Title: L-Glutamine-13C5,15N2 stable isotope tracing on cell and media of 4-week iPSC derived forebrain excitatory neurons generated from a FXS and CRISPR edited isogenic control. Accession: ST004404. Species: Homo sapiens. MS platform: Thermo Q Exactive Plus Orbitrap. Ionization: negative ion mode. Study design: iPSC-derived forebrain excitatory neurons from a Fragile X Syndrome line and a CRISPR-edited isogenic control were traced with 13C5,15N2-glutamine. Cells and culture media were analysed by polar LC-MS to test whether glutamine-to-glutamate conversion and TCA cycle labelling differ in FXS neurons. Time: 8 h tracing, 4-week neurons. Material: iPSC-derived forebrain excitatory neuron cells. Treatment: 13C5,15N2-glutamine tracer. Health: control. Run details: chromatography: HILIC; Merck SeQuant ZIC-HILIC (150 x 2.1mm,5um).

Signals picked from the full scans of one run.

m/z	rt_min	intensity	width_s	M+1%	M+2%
139.975	0.11	5.7e4	52	-	-
109.003	0.23	6.0e4	32	-	-
99.925	0.25	9.1e4	10	-	-
180.033	0.28	7.7e4	36	-	-
143.035	0.57	7.4e4	22	-	-
241.084	0.59	1.3e5	6	-	-
226.073	0.59	9.2e4	7	-	-
255.100	0.59	7.7e4	13	-	-
187.073	0.59	7.6e4	15	-	-
251.105	0.59	7.5e4	10	-	-
212.057	0.59	7.1e4	19	-	-
131.043	0.59	7.0e4	23	-	-
117.020	0.69	1.1e5	9	-	-
149.082	0.69	6.8e4	35	-	-
144.019	0.69	5.8e4	32	-	-
227.108	0.88	9.9e4	68	-	-
80.964	1.01	4.5e5	23	-	-
94.003	1.15	1.8e5	19	-	-
93.045	1.15	7.4e4	23	-	-
228.089	1.23	1.6e5	6	-	-
117.019	1.23	1.4e5	12	-	-
143.035	1.23	1.1e5	17	-	-
243.100	1.23	1.1e5	6	-	-
230.105	1.23	1.1e5	12	-	-
241.084	1.23	9.0e4	6	-	-
115.029	1.23	9.0e4	28	-	-
255.100	1.23	8.8e4	12	-	-
201.089	1.23	8.7e4	20	-	-
218.104	1.23	8.6e4	20	-	-
172.070	1.23	8.5e4	15	-	-
144.019	1.23	8.3e4	15	-	-
230.068	1.23	7.7e4	4	-	-
223.074	1.23	7.3e4	10	-	-
131.043	1.23	7.1e4	16	-	-
232.084	1.23	7.0e4	6	-	-
269.116	1.23	6.8e4	13	-	-
115.014	1.23	6.8e4	26	-	-
149.071	1.23	6.6e4	47	-	-
158.054	1.23	6.4e4	28	-	-
152.082	1.23	6.4e4	20	-	-
266.116	1.23	6.3e4	12	-	-
132.039	1.23	6.1e4	32	-	-
199.098	1.23	6.1e4	20	-	-
212.057	1.23	6.0e4	13	-	-
217.073	1.23	5.9e4	23	-	-
141.030	1.23	5.9e4	44	-	-
118.004	1.23	5.8e4	16	-	-
139.061	1.23	5.7e4	38	-	-
134.054	1.23	5.6e4	12	-	-
123.066	1.25	7.3e4	20	-	-
73.016	1.25	7.2e4	32	-	-
117.019	1.32	1.2e5	38	-	-
99.055	1.32	6.4e4	28	-	-
100.998	1.35	9.5e4	19	-	-
227.108	1.42	1.2e5	78	-	-
147.030	1.52	6.4e4	13	-	-
255.100	1.52	6.2e4	4	-	-
204.913	1.52	5.6e4	86	-	-
192.066	1.64	5.7e4	44	-	-
137.046	1.76	6.9e4	29	-	-
104.024	1.76	6.0e4	16	-	-
136.051	1.88	4.6e5	36	-	-
225.089	1.88	1.6e5	5	13	-
239.105	1.88	8.3e4	6	-	-
172.070	1.88	6.2e4	15	-	-
103.998	1.88	6.1e4	108	-	-
255.100	1.88	6.1e4	5	-	-
199.073	1.88	5.9e4	26	-	-
223.073	1.88	5.8e4	4	-	-
84.027	1.88	5.8e4	28	-	-
117.045	1.88	5.7e4	25	-	-
158.046	1.91	1.4e5	15	-	-
214.073	1.91	1.3e5	19	-	-
169.051	1.91	7.9e4	16	-	-
211.073	1.91	7.7e4	12	-	-
237.089	1.91	7.6e4	16	-	-
243.100	1.91	7.4e4	5	-	-
147.030	1.91	7.4e4	12	-	-
182.046	1.91	7.3e4	7	-	-
115.029	1.91	6.4e4	15	-	-
147.055	1.91	6.2e4	20	-	-
185.046	1.91	6.1e4	13	-	-
252.100	1.91	5.7e4	5	-	-
240.058	1.93	7.6e4	9	-	-
149.009	1.93	7.0e4	15	-	-
166.040	1.93	6.6e4	10	-	-
239.060	1.95	4.3e5	13	-	-
223.028	1.95	2.8e5	14	2	11
313.079	1.95	2.4e5	11	-	-
297.047	1.98	7.8e4	15	-	-
269.132	1.98	5.8e4	7	12	-
252.074	2.00	1.6e5	7	19	13
268.069	2.00	5.8e4	7	-	-
225.186	2.01	6.9e4	12	-	-
374.245	2.03	3.2e5	9	20	2
223.170	2.03	6.1e4	7	-	-
197.154	2.05	8.4e4	10	-	-
97.028	2.05	5.7e4	13	-	-
269.140	2.07	3.3e5	9	14	-
731.244	2.10	2.3e5	7	-	-
428.114	2.10	2.0e5	6	23	-
211.134	2.10	1.9e5	10	-	-
265.108	2.10	1.5e5	9	-	-
158.027	2.10	1.3e5	10	-	-
387.100	2.10	9.5e4	7	19	-
539.084	2.10	9.0e4	6	28	-
250.054	2.10	7.5e4	8	-	-
253.145	2.12	2.4e5	9	16	-
209.154	2.12	1.4e5	11	-	-
236.078	2.12	8.5e4	7	-	-
371.059	2.12	7.2e4	12	-	-
136.051	2.15	3.4e5	9	-	-
188.111	2.15	7.4e4	9	-	-
169.123	2.15	7.0e4	11	-	-
94.003	2.17	1.0e5	6	-	-
191.961	2.17	7.7e4	11	-	-
72.992	2.17	6.1e4	6	-	-
202.073	2.19	1.7e5	7	-	-
221.082	2.19	1.1e5	9	-	-
155.107	2.19	9.4e4	14	-	-
199.133	2.19	6.8e4	22	-	-
83.273	2.19	6.8e4	9	-	-
136.051	2.22	4.0e5	4	-	-
158.060	2.22	3.5e5	9	-	-
355.074	2.22	3.1e5	13	24	-
193.048	2.22	3.1e5	9	-	-
74.005	2.22	1.8e5	10	-	-
433.017	2.22	1.4e5	9	27	-
214.073	2.22	1.3e5	6	-	-
174.055	2.22	1.2e5	11	-	-
71.990	2.22	7.1e4	7	-	-
155.035	2.22	7.0e4	6	-	-
533.054	2.22	6.1e4	6	-	-
544.180	2.22	1.1e5	10	29	-
114.037	2.24	3.3e5	14	-	-
333.075	2.24	1.8e5	9	-	-
351.034	2.27	1.6e5	9	26	-
117.019	2.27	8.8e4	16	-	-
308.116	2.27	8.0e4	7	-	-
205.092	2.27	5.8e4	9	-	-
417.074	2.29	2.2e5	13	-	-
395.066	2.29	1.3e5	14	-	-
396.087	2.29	9.8e4	13	12	-
141.091	2.29	7.0e4	30	-	-
99.044	2.29	6.4e4	35	-	-
307.113	2.29	4.2e5	9	-	-
507.057	2.29	1.5e5	16	25	-
104.024	2.31	6.9e4	6	-	-
137.046	2.31	6.5e4	6	-	-
76.987	2.31	6.2e4	6	-	-
201.089	2.31	5.7e4	6	-	-
143.035	2.31	5.6e4	13	-	-
242.176	2.34	3.3e5	7	17	-
162.959	2.34	9.1e4	10	-	-
172.957	2.36	1.3e5	9	-	-
418.069	2.36	9.3e4	10	-	-
115.014	2.36	5.8e4	6	-	-
415.140	2.37	2.4e5	7	23	-
307.134	2.37	2.1e5	7	18	3
129.091	2.41	3.3e5	27	-	-
185.027	2.41	1.5e5	10	-	-
207.012	2.41	8.8e4	9	-	-
213.963	2.44	3.4e5	13	-	-
447.130	2.44	7.3e4	9	31	-
127.075	2.44	6.3e4	129	-	-
117.055	2.44	6.1e4	17	-	-
463.203	2.44	3.1e5	6	27	-
229.134	2.44	1.0e5	16	-	-
285.127	2.44	8.8e4	4	-	-
490.143	2.44	8.1e4	4	-	-
174.055	2.46	3.6e5	14	-	-
190.050	2.46	2.5e5	7	-	-
847.255	2.46	1.5e5	6	-	-
117.019	2.46	1.4e5	6	-	-
248.582	2.46	1.3e5	6	-	-
255.100	2.46	1.3e5	14	-	-
188.035	2.46	1.2e5	35	-	-
85.065	2.46	1.1e5	6	-	-
163.039	2.46	1.1e5	7	-	-
138.055	2.46	1.0e5	13	-	-
215.093	2.46	9.9e4	74	-	-
144.019	2.46	8.7e4	9	-	-
190.062	2.46	6.7e4	9	-	-
72.008	2.46	6.2e4	20	-	-
149.060	2.46	6.0e4	13	-	-
593.173	2.46	3.7e5	12	32	10
246.103	2.46	3.6e5	6	26	-
231.589	2.46	1.6e5	4	-	-
498.172	2.46	1.4e5	6	31	-
289.119	2.46	1.4e5	6	-	-
262.579	2.46	1.2e5	5	34	-
626.240	2.46	1.1e5	7	31	-
517.160	2.46	9.2e4	8	22	-
300.182	2.46	7.6e4	6	-	-
236.093	2.46	6.7e4	6	-	-
412.155	2.48	3.4e5	6	18	-
180.547	2.48	3.0e5	6	-	-
352.131	2.48	2.6e5	13	13	-
248.082	2.48	2.0e5	6	-	-
162.893	2.48	1.8e5	14	-	-
